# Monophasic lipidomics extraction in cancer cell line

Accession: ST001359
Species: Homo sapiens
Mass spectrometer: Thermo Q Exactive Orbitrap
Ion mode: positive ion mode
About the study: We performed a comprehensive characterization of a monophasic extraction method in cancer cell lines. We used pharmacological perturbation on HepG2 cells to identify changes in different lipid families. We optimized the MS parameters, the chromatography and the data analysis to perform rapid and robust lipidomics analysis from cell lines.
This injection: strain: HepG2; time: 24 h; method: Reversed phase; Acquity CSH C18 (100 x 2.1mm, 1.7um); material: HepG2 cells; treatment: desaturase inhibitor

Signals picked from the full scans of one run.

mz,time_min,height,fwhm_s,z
1038.7443,10.93,2.2e5,5,1
677.6933,10.94,1.1e6,5,1
778.8140,10.94,9.5e5,5,1
1016.7641,10.94,2.9e5,5,1
764.7984,10.95,1.8e6,5,1
831.6950,10.95,4.2e5,6,1
683.7038,10.96,2.1e6,4,1
618.5807,10.96,1.1e6,5,1
697.7195,10.96,9.7e5,4,1
834.6765,10.96,5.8e5,4,1
680.7040,10.96,4.7e5,6,1
578.5858,10.96,2.5e5,5,1
812.6968,10.97,1.4e6,4,1
798.6834,10.97,1.2e6,5,1
820.6654,10.97,4.8e5,5,1
593.5998,10.97,3.5e5,6,1
694.7199,10.97,3.0e5,5,1
802.6701,10.97,1.3e6,5,1
846.7069,10.97,2.5e5,4,1
878.7028,10.97,2.2e5,7,1
990.7475,10.99,5.4e6,5,1
1012.7291,10.99,4.0e6,5,1
1132.6885,10.99,9.8e5,5,1
852.6852,10.99,6.7e5,5,1
972.7361,10.99,5.8e5,5,1
808.6650,11.00,3.0e6,4,1
666.6408,11.00,2.1e6,4,1
841.7178,11.00,4.6e5,9,1
928.6243,11.00,2.4e5,4,1
824.6400,11.00,2.0e5,4,1
688.6220,11.01,2.0e5,5,1
648.6302,11.02,1.5e6,7,1
360.8844,11.02,3.7e5,28,-
894.6959,11.02,3.0e5,5,1
822.6745,11.03,1.6e6,8,1
640.6250,11.03,1.6e6,5,1
735.7354,11.03,1.4e6,5,1
572.8042,11.03,4.6e5,28,-
813.6857,11.03,2.1e5,18,-
616.6039,11.04,3.2e6,5,1
721.7196,11.04,2.4e6,5,1
832.2420,11.04,1.2e6,5,1
656.5965,11.04,9.0e5,5,1
452.8447,11.04,6.7e5,28,-
742.7439,11.04,2.2e5,19,-
395.8940,11.04,2.2e5,30,-
382.8663,11.05,2.0e6,27,-
262.9073,11.05,1.4e6,27,-
474.8266,11.05,7.2e5,27,-
480.8441,11.05,4.8e5,27,-
496.8075,11.05,4.0e5,26,-
692.7627,11.05,3.4e5,27,-
670.7810,11.05,3.1e5,28,-
398.8407,11.05,3.0e5,28,-
354.8672,11.05,3.0e5,28,-
698.7800,11.05,2.8e5,26,-
714.7456,11.05,2.7e5,26,-
790.7397,11.05,2.2e5,22,-
834.7073,11.05,2.0e5,11,-
910.6995,11.05,2.0e5,21,-
829.7181,11.06,1.0e6,5,-
600.8033,11.06,8.0e5,26,-
502.8257,11.06,5.8e5,26,-
824.6994,11.06,4.6e5,4,1
594.7862,11.06,4.2e5,27,-
622.7848,11.06,3.9e5,26,-
962.7521,11.06,3.2e5,4,1
812.7250,11.06,2.7e5,10,-
751.7300,11.06,2.4e5,5,1
720.7615,11.06,2.3e5,25,-
984.7340,11.06,2.1e5,4,1
376.8490,11.06,2.1e5,27,-
664.6247,11.08,2.1e6,5,1
646.6144,11.08,1.2e6,5,1
392.9430,11.08,3.5e5,41,-
868.6805,11.08,3.3e5,6,1
686.6067,11.08,3.3e5,4,1
772.6590,11.08,1.9e5,6,1
590.5883,11.08,3.6e6,5,1
695.7036,11.08,2.1e6,5,1
669.5441,11.08,1.7e6,5,1
709.7194,11.08,1.2e6,5,1
630.5807,11.08,8.3e5,5,1
414.9251,11.08,2.4e5,29,-
341.3056,11.08,2.0e5,7,-
664.5891,11.09,3.1e6,5,1
685.5174,11.09,2.9e5,5,1
620.5989,11.10,3.5e5,5,1
734.6674,11.10,2.4e5,5,1
803.7019,11.11,4.7e6,6,1
820.6651,11.11,3.6e6,5,1
780.6717,11.11,1.3e6,5,1
830.7142,11.11,9.9e5,7,1
638.6095,11.11,5.4e5,5,1
808.6231,11.11,4.2e5,5,1
940.6244,11.11,3.5e5,5,1
758.6074,11.11,2.9e5,6,1
836.6393,11.11,2.0e5,5,1
660.6306,11.12,5.9e5,5,1
885.7880,11.12,2.4e5,5,1
716.6202,11.13,2.9e5,6,1
841.7166,11.16,4.5e6,5,1
1116.6927,11.16,7.8e5,5,1
863.6991,11.16,2.1e5,5,1
458.8620,11.16,2.0e5,23,-
974.7516,11.17,5.5e6,6,1
634.6143,11.17,4.2e6,5,1
996.7334,11.17,3.5e6,5,1
818.6646,11.17,1.8e6,6,1
616.6038,11.17,1.2e6,6,1
956.7398,11.17,3.3e5,6,1
721.7193,11.17,1.2e6,4,1
656.5964,11.17,3.4e5,5,1
870.6951,11.20,2.0e6,7,1
610.6143,11.20,5.4e5,5,1
935.6594,11.21,4.2e6,5,1
1153.5957,11.21,1.0e6,5,1
1147.5790,11.21,5.2e5,5,1
742.6351,11.21,3.3e5,5,1
837.6814,11.22,5.8e6,5,1
844.6794,11.22,3.0e6,11,1
957.6411,11.22,1.4e6,5,1
1055.6186,11.22,1.1e6,5,1
1175.5774,11.22,8.8e5,6,1
853.6537,11.22,3.6e5,5,1
1077.6003,11.22,3.2e5,6,1
632.6345,11.23,6.2e5,7,1
628.5874,11.23,5.3e5,5,1
1049.6014,11.23,4.1e5,5,1
876.6899,11.23,3.8e5,5,1
698.6665,11.23,3.2e5,8,1
896.7105,11.23,3.1e5,7,1
1169.5608,11.23,3.1e5,6,1
852.6459,11.23,2.3e5,5,-
635.5015,11.24,4.1e6,5,1
739.4866,11.24,2.9e6,6,1
597.5465,11.24,2.0e6,4,1
367.3208,11.24,6.5e5,5,1
655.5990,11.24,5.5e5,5,-
854.7047,11.24,5.4e5,7,1
951.4056,11.24,5.3e5,6,1
710.6049,11.24,4.9e5,5,1
300.1447,11.24,4.4e5,6,-
274.2742,11.24,2.5e5,8,-
733.4691,11.24,1.9e5,5,-
656.6201,11.25,1.1e6,5,1
623.5610,11.25,8.7e5,4,1
859.4444,11.25,7.0e5,7,1
929.4231,11.25,6.9e5,5,1
831.4454,11.25,4.7e5,6,1
876.6478,11.25,3.5e5,4,1
1049.3821,11.25,2.7e5,6,1
1071.3650,11.25,2.4e5,6,1
894.6951,11.25,2.4e5,4,1
670.6357,11.25,2.4e5,7,1
647.4590,11.25,2.3e5,8,1
628.5516,11.25,2.0e5,6,-
755.4610,11.25,2.0e5,5,1
661.5170,11.26,1.6e6,7,1
684.6503,11.26,1.5e6,6,1
992.7614,11.26,7.8e5,4,1
1014.7435,11.26,3.1e5,4,1
957.4216,11.26,3.1e5,7,1
837.4635,11.26,2.4e5,6,1
1077.3815,11.26,2.4e5,6,1
681.6140,11.26,2.3e5,6,-
631.5664,11.28,1.2e6,5,1
339.2897,11.28,1.0e6,6,1
826.6328,11.28,8.8e5,5,1
670.6104,11.28,4.1e5,5,1
654.6034,11.28,2.9e5,7,-
848.6137,11.28,2.6e5,4,1
671.5589,11.29,2.4e6,6,1
765.5026,11.29,1.3e6,7,1
885.4610,11.29,4.9e5,5,1
687.5336,11.29,3.2e5,5,1
696.6267,11.29,2.9e5,4,1
791.5185,11.29,2.4e5,6,1
977.4219,11.29,2.3e5,6,1
850.6748,11.29,5.5e6,5,1
810.6824,11.29,2.1e6,5,1
970.6340,11.29,7.3e5,4,1
1090.5932,11.29,2.6e5,4,1
766.7085,11.30,4.3e5,5,1
682.6361,11.30,4.1e5,7,1
866.6486,11.30,2.9e5,4,1
636.6303,11.31,3.8e6,5,1
710.6668,11.31,7.6e5,6,1
724.6831,11.31,2.9e5,6,1
658.6109,11.31,2.8e5,4,1
724.7380,11.32,2.8e5,5,1
592.6036,11.33,1.9e5,5,1
430.8627,11.34,3.0e5,52,-
610.6150,11.35,3.8e6,4,1
697.7195,11.35,3.7e5,5,1
632.5970,11.35,2.2e5,4,1
580.6041,11.36,1.8e6,4,1
800.6989,11.36,9.7e5,5,1
667.7081,11.36,6.7e5,5,1
772.2752,11.36,6.0e5,4,1
